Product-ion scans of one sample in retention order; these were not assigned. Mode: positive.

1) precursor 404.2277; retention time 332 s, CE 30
* 59.0600 (26)
* 88.1119 (100)
* 102.1278 (38)
* 123.0799 (31)
* 218.0278 (28)

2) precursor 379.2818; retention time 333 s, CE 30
* 263.6862 (29)
* 379.2831 (100)

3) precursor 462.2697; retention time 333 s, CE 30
* 88.1123 (100)
* 97.0645 (62)
* 102.1276 (65)
* 169.0859 (82)
* 216.0205 (59)

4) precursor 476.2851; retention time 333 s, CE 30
* 59.0603 (100)
* 88.1122 (92)
* 109.9447 (66)
* 123.0807 (90)

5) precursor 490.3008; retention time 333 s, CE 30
* 68.0297 (30)
* 81.8726 (31)
* 88.1119 (100)
* 110.9061 (30)
* 118.0907 (35)
* 178.9973 (35)
* 186.1807 (34)

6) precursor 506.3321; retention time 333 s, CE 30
* 59.0602 (42)
* 64.9473 (29)
* 88.1120 (100)
* 97.0652 (34)
* 153.8893 (32)
* 338.7451 (28)
* 433.9911 (31)

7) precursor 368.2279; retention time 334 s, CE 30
* 52.8736 (90)
* 60.9353 (76)
* 73.5410 (84)
* 90.5001 (100)
* 118.1671 (76)
* 139.3912 (73)
* 248.6630 (72)
* 284.0050 (95)

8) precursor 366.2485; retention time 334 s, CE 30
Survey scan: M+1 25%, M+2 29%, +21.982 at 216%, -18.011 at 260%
* 121.2692 (89)
* 238.5648 (85)
* 270.3916 (88)
* 342.1449 (100)

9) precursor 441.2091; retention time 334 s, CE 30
* 78.9442 (97)
* 89.0472 (91)
* 161.1861 (87)
* 400.7129 (100)

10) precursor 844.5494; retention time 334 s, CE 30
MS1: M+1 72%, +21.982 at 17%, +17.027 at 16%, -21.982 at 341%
* 184.0732 (100)
* 661.4786 (8)

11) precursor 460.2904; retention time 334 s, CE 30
* 74.0969 (27)
* 88.1118 (87)
* 119.0857 (100)
* 123.1170 (31)
* 135.0805 (33)
* 150.9622 (27)
* 239.8956 (35)
* 312.8495 (25)

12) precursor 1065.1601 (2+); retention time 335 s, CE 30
* 166.1600 (100)
* 216.1229 (87)
* 284.1861 (58)
* 285.1840 (66)
* 298.2010 (67)
* 374.9453 (56)
* 485.2789 (68)
* 709.4720 (65)

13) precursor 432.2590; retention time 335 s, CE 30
* 59.0603 (46)
* 88.1118 (100)
* 119.0853 (45)
* 159.0655 (84)
* 253.9026 (31)
* 296.0789 (28)
* 355.2856 (57)

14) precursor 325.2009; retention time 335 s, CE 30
* 50.5890 (74)
* 51.3908 (92)
* 59.3384 (76)
* 123.0803 (100)
* 168.7854 (76)

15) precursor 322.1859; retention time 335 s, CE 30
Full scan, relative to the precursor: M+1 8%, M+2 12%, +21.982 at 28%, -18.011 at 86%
* 78.7626 (77)
* 132.3170 (90)
* 197.8577 (80)
* 242.1947 (100)
* 250.6428 (77)

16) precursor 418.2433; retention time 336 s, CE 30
* 59.0602 (46)
* 88.1115 (100)
* 109.0655 (51)
* 117.9256 (45)

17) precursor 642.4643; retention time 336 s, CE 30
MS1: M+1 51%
* 96.9173 (2)
* 184.0726 (3)
* 446.2806 (9)
* 502.3443 (27)
* 503.3542 (3)
* 542.3751 (50)
* 543.3766 (4)
* 631.9442 (2)
* 642.4643 (100)

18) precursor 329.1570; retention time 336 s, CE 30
* 52.9857 (90)
* 81.8749 (82)
* 88.1118 (96)
* 97.0646 (88)
* 99.9312 (87)
* 213.9145 (100)
* 291.8555 (90)

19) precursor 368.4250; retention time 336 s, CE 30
* 66.9420 (6)
* 77.9861 (7)
* 107.0528 (8)
* 123.0807 (8)
* 209.0773 (8)
* 233.8167 (7)
* 368.4253 (100)

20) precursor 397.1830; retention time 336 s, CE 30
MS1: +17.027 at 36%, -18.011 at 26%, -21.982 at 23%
* 63.5519 (93)
* 91.7245 (100)
* 99.6388 (100)
* 121.6920 (95)
* 156.7832 (89)
* 222.8569 (87)

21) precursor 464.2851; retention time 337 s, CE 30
* 69.0466 (24)
* 74.0963 (100)
* 219.0915 (20)
* 370.3821 (23)

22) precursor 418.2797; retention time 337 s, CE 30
* 59.0602 (37)
* 74.0965 (41)
* 88.1118 (100)
* 97.0641 (36)
* 206.8780 (26)
* 220.8451 (28)
* 319.7285 (27)

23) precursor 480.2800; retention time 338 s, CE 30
* 59.0602 (37)
* 88.1121 (100)
* 239.7622 (33)
* 372.8704 (31)
* 413.2463 (30)
* 450.0993 (31)

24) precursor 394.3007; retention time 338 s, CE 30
* 66.4140 (8)
* 88.1116 (13)
* 104.7514 (10)
* 166.3757 (8)
* 275.5712 (8)
* 382.5377 (8)
* 394.3004 (100)

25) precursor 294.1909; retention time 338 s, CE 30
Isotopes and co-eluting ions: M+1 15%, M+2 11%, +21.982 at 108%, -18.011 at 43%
* 63.9214 (81)
* 68.5648 (90)
* 80.1870 (83)
* 167.4122 (96)
* 209.8121 (100)

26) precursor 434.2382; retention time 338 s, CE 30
* 59.0602 (34)
* 83.0992 (35)
* 88.1119 (100)
* 121.1011 (28)
* 147.9166 (29)

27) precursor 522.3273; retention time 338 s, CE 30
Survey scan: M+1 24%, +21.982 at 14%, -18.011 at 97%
* 88.1116 (85)
* 99.0443 (100)
* 149.0137 (83)
* 153.1712 (81)
* 188.1972 (77)
* 192.0642 (83)
* 394.1480 (92)

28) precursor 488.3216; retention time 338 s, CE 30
* 58.0708 (28)
* 59.0604 (47)
* 79.9793 (29)
* 88.1120 (100)
* 124.0014 (30)
* 188.0667 (28)
* 246.2065 (30)

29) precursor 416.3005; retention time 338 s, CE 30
* 59.0602 (88)
* 88.1121 (100)
* 129.0541 (54)
* 325.0576 (34)

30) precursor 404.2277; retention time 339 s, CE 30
* 50.7305 (18)
* 57.4530 (20)
* 70.4979 (20)
* 88.1118 (100)
* 99.0437 (29)
* 133.3908 (18)
* 206.6419 (23)
* 219.5918 (25)
* 295.4253 (19)
* 365.8160 (18)

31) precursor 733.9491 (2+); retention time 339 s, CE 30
* 166.1590 (28)
* 184.0733 (17)
* 202.1079 (14)
* 216.1225 (40)
* 367.2616 (15)
* 467.3118 (9)
* 485.2863 (14)
* 499.3022 (9)
* 715.9610 (100)
* 716.4623 (77)
* 716.9664 (13)
* 1133.7152 (9)
* 1265.7653 (28)
* 1266.7620 (12)

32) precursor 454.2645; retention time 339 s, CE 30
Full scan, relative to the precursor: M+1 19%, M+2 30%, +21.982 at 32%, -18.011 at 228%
* 82.9583 (83)
* 88.1120 (100)
* 190.3322 (89)

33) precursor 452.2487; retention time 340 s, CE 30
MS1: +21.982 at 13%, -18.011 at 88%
* 88.1118 (98)
* 89.0595 (100)
* 230.0386 (70)
* 249.8722 (68)
* 394.0917 (73)

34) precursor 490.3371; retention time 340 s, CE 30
* 59.0603 (47)
* 84.0808 (42)
* 88.1121 (100)
* 120.0574 (73)
* 123.1167 (90)
* 202.1075 (43)
* 281.2960 (49)
* 478.9954 (45)

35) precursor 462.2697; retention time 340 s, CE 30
* 59.0601 (43)
* 88.1119 (100)
* 95.0500 (32)
* 102.1276 (50)
* 153.0912 (37)
* 346.9809 (32)
* 415.3200 (33)

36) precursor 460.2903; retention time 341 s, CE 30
* 68.9956 (47)
* 88.1121 (100)
* 102.1275 (80)
* 105.8885 (43)
* 110.1080 (39)
* 119.0857 (94)
* 227.0482 (39)
* 358.3670 (39)

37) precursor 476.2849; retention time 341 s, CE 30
* 59.0602 (78)
* 88.1122 (100)
* 219.9460 (51)

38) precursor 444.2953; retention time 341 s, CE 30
* 88.1122 (100)
* 121.1000 (45)
* 261.0590 (48)
* 340.2455 (49)

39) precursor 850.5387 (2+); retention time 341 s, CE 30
* 166.1594 (13)
* 184.0732 (100)
* 202.1071 (23)
* 266.2483 (9)
* 284.1845 (9)
* 285.1823 (15)
* 367.2590 (9)
* 467.3101 (8)
* 485.2841 (8)
* 667.4935 (6)
* 809.5044 (28)
* 810.0072 (26)
* 810.5106 (17)
* 850.5432 (66)

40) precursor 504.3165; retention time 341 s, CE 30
* 59.0604 (51)
* 88.1121 (100)
* 123.0815 (34)
* 378.9169 (36)
* 493.7640 (37)

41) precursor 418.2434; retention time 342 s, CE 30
* 63.9215 (36)
* 74.0962 (40)
* 83.9659 (33)
* 88.1120 (100)
* 136.0780 (34)
* 375.9177 (35)

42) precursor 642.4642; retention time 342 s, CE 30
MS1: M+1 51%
* 123.0803 (38)
* 184.0735 (78)
* 336.1478 (29)
* 542.3707 (62)
* 642.4681 (100)

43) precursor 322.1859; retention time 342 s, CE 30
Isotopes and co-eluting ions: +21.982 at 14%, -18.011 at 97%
* 51.6089 (81)
* 55.6234 (90)
* 68.7781 (82)
* 113.0604 (96)
* 141.1444 (90)
* 145.7423 (81)
* 180.0572 (100)
* 190.5970 (87)
* 200.4758 (84)

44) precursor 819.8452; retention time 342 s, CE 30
* 86.0966 (4)
* 123.1164 (9)
* 166.1595 (5)
* 184.0732 (100)
* 184.1701 (3)
* 202.1075 (7)
* 216.1235 (7)
* 284.1844 (3)
* 285.1840 (5)
* 801.0403 (4)
* 801.5376 (4)

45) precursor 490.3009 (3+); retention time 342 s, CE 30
* 159.7983 (55)
* 202.1071 (86)
* 216.1234 (100)
* 233.5293 (52)
* 356.7077 (51)
* 392.2466 (72)
* 485.2860 (99)
* 633.8895 (53)
* 686.8867 (63)
* 988.1471 (61)
* 1014.2997 (58)
* 1049.2213 (65)
* 1215.7156 (61)

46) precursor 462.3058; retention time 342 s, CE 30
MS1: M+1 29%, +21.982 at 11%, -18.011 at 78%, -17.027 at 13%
* 71.0038 (39)
* 88.1119 (100)
* 99.0442 (63)
* 123.0807 (50)
* 168.8896 (47)

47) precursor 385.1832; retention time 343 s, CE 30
* 88.1122 (100)
* 97.0645 (96)
* 105.9693 (67)
* 111.8483 (63)
* 155.0100 (60)
* 165.0926 (61)
* 294.3383 (61)

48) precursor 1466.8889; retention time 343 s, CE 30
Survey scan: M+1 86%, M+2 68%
* 158.9923 (4)
* 166.1586 (48)
* 216.1238 (17)
* 236.9238 (3)
* 298.2017 (10)
* 367.2599 (12)
* 466.5120 (3)
* 499.2961 (5)
* 581.3723 (5)
* 1065.6500 (6)
* 1147.7416 (4)
* 1430.9144 (100)
* 1431.9141 (14)
* 1466.8945 (7)

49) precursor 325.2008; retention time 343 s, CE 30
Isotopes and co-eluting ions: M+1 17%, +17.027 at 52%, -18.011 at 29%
* 51.0426 (53)
* 52.9178 (65)
* 123.0798 (100)
* 169.0868 (62)

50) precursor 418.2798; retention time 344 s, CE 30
* 59.0602 (53)
* 74.0964 (61)
* 88.1121 (100)
* 98.0374 (37)
* 123.0801 (41)
* 213.7971 (34)
* 395.3158 (38)

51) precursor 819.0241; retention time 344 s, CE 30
* 86.0964 (4)
* 123.1168 (6)
* 184.0732 (100)
* 185.0772 (5)
* 202.1068 (5)
* 216.1235 (4)
* 635.4673 (5)
* 636.4677 (4)
* 800.5364 (4)
* 801.0386 (5)

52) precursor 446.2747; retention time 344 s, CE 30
* 55.9077 (31)
* 65.5690 (31)
* 75.2948 (31)
* 88.1119 (100)
* 92.1345 (32)
* 102.1279 (47)

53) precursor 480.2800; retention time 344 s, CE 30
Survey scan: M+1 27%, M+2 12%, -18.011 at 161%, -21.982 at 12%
* 55.1325 (43)
* 56.1054 (51)
* 64.8186 (52)
* 73.9455 (52)
* 88.1121 (100)
* 133.0768 (52)
* 219.6969 (50)
* 228.6195 (53)

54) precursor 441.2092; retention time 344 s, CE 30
* 51.8945 (62)
* 120.8363 (69)
* 123.0416 (100)
* 291.2948 (54)
* 297.9911 (61)
* 327.8915 (65)
* 382.6803 (67)

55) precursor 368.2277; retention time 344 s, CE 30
* 60.5470 (100)
* 61.8448 (79)
* 83.5482 (76)
* 87.8044 (85)
* 98.0525 (77)
* 100.4697 (80)
* 121.8534 (75)
* 140.3961 (85)

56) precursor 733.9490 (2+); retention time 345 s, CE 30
* 166.1592 (34)
* 216.1222 (28)
* 284.1853 (11)
* 298.2012 (14)
* 367.2612 (15)
* 485.2892 (12)
* 533.3329 (17)
* 608.8990 (16)
* 715.9609 (100)
* 716.4623 (83)
* 716.9630 (14)
* 850.5386 (11)
* 1265.7601 (27)
* 1266.7770 (15)

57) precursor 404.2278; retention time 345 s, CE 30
* 52.8687 (32)
* 58.3917 (30)
* 83.2520 (30)
* 88.1120 (100)
* 109.6869 (33)
* 157.4635 (32)
* 270.7859 (30)

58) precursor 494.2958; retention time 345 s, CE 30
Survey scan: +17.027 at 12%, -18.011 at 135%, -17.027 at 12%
* 97.0653 (100)
* 113.0600 (66)
* 211.9604 (59)
* 332.6911 (55)

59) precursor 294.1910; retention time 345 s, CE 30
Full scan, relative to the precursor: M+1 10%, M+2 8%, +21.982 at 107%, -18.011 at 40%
* 54.8589 (93)
* 66.4694 (91)
* 68.8397 (90)
* 70.9748 (93)
* 101.5325 (93)
* 135.7594 (88)
* 198.9579 (88)
* 200.7322 (89)
* 208.0518 (100)

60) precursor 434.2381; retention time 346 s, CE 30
* 74.0965 (49)
* 88.1119 (100)
* 97.0654 (42)
* 99.0438 (34)
* 103.8740 (41)
* 105.0742 (31)
* 173.9575 (36)
* 295.7059 (33)
* 313.8701 (40)
* 316.7818 (42)

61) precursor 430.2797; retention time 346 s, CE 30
* 59.0603 (35)
* 88.1119 (100)
* 192.7688 (25)
* 210.1659 (31)

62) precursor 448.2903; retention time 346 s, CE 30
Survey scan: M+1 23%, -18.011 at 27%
* 59.0601 (17)
* 88.1116 (100)
* 110.4416 (18)
* 129.7844 (18)
* 166.5053 (17)
* 228.3206 (19)
* 337.2312 (19)

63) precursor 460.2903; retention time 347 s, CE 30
* 74.0963 (30)
* 87.8858 (28)
* 88.1119 (97)
* 102.1279 (42)
* 119.0858 (100)
* 295.0025 (29)
* 344.1923 (29)

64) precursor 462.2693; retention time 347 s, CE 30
* 59.0604 (48)
* 70.9502 (36)
* 79.9644 (37)
* 88.1118 (100)
* 97.0652 (50)
* 102.1273 (84)
* 113.0592 (36)
* 310.7471 (34)

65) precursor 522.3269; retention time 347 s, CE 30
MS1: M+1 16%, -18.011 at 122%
* 88.1120 (100)
* 94.0205 (64)
* 97.0650 (98)
* 99.0443 (89)
* 121.1016 (68)
* 123.0815 (69)
* 225.8560 (84)
* 299.9585 (73)
* 305.2657 (72)

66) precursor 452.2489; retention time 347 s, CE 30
* 60.0736 (100)
* 67.9173 (82)
* 78.5720 (91)
* 92.5669 (94)
* 122.7954 (84)
* 183.4297 (97)

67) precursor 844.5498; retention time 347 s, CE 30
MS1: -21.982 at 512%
* 184.0731 (100)
* 661.4799 (18)

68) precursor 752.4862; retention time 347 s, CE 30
* 88.1118 (28)
* 95.0859 (26)
* 184.0734 (100)
* 285.9156 (26)
* 576.5547 (25)
* 611.4590 (26)
* 669.0390 (24)

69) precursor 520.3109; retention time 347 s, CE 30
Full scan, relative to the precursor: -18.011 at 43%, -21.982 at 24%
* 66.0695 (42)
* 76.0062 (41)
* 88.1118 (100)
* 97.0642 (68)
* 103.8784 (35)

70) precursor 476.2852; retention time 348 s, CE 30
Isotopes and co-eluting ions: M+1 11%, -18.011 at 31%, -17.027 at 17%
* 59.0602 (100)
* 88.1120 (85)
* 197.0793 (55)
* 256.1607 (44)
* 316.1560 (50)
* 339.3065 (42)
* 409.9665 (40)

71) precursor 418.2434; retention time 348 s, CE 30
* 50.0236 (44)
* 59.0604 (85)
* 74.0965 (85)
* 88.1117 (98)
* 92.8980 (41)
* 99.0442 (53)
* 123.0806 (44)
* 362.1962 (100)

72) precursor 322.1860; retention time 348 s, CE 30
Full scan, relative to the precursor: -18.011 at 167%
* 59.6499 (100)
* 93.5102 (86)
* 118.2149 (86)
* 139.7376 (80)

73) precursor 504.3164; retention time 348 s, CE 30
* 59.0603 (60)
* 76.9572 (45)
* 88.1118 (100)
* 102.1277 (66)
* 195.1619 (55)
* 416.0015 (51)

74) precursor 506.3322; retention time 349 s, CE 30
* 59.0603 (52)
* 88.1119 (100)
* 117.0388 (30)
* 120.2367 (35)
* 146.7171 (38)
* 160.2670 (31)
* 173.5309 (28)

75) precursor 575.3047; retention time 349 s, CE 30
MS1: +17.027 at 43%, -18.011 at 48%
* 102.1274 (100)
* 327.8124 (12)
* 392.6789 (12)
* 463.1781 (38)

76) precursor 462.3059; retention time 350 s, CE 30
* 59.0604 (43)
* 88.1122 (100)
* 97.0650 (40)
* 99.0437 (39)
* 102.1270 (39)
* 277.2056 (27)
* 300.1521 (31)
* 459.3518 (28)

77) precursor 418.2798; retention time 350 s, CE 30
* 59.0603 (70)
* 74.0967 (48)
* 88.1116 (100)
* 92.1045 (38)
* 97.0649 (53)
* 165.9671 (39)
* 188.9964 (43)
* 331.2604 (41)

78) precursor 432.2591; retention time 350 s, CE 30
* 53.0042 (18)
* 59.0604 (27)
* 88.1118 (100)
* 115.0748 (21)

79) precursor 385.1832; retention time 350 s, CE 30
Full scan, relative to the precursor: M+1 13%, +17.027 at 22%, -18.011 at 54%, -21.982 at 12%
* 88.1116 (100)
* 97.0646 (46)
* 107.0226 (45)
* 109.0643 (46)
* 117.8765 (47)
* 137.0564 (43)

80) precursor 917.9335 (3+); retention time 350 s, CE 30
* 202.1072 (17)
* 385.2717 (12)
* 476.3154 (9)
* 517.3615 (11)
* 617.9092 (16)
* 658.9473 (8)
* 759.4963 (10)
* 759.9957 (9)
* 917.9389 (100)
* 1152.7429 (9)
* 1284.8250 (18)
* 1285.3289 (12)
* 1434.9114 (14)
* 1435.9209 (10)

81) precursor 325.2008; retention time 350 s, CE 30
* 123.0804 (100)
* 202.1596 (60)
* 237.1113 (64)
* 249.1435 (58)

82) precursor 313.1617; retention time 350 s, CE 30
* 54.9106 (67)
* 256.8867 (57)
* 278.1657 (51)
* 313.1614 (100)

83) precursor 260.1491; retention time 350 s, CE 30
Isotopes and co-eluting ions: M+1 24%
* 57.4594 (90)
* 98.5650 (100)
* 192.2785 (85)
* 196.8556 (90)
* 215.1842 (89)

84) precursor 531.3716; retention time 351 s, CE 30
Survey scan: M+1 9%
* 57.2185 (8)
* 59.0603 (100)
* 65.2137 (8)
* 79.2366 (9)
* 197.2853 (10)
* 316.5875 (7)
* 455.0301 (9)

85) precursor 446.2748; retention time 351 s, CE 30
* 88.1119 (100)
* 102.1274 (31)
* 147.3288 (17)
* 343.4956 (20)

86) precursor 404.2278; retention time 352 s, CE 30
* 88.1118 (100)
* 97.0649 (22)
* 159.1906 (19)
* 357.9833 (20)

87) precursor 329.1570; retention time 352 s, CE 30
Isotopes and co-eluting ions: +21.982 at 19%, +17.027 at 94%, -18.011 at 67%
* 58.0895 (56)
* 59.0602 (58)
* 131.1178 (49)
* 139.0428 (51)
* 183.0638 (58)
* 326.6761 (56)
* 329.1565 (100)

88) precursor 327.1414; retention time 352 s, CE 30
* 64.2139 (92)
* 114.8969 (100)

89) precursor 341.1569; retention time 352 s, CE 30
* 97.0642 (57)
* 135.9768 (50)
* 237.8400 (51)
* 341.1556 (100)

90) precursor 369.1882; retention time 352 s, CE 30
* 79.9156 (100)
* 126.8665 (82)

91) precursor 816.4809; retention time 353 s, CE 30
* 86.0965 (4)
* 184.0731 (100)

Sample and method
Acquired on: Thermo Orbitrap ID-X Tribrid
Run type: pooled QC
Method: positive mode lipidomics, C18
This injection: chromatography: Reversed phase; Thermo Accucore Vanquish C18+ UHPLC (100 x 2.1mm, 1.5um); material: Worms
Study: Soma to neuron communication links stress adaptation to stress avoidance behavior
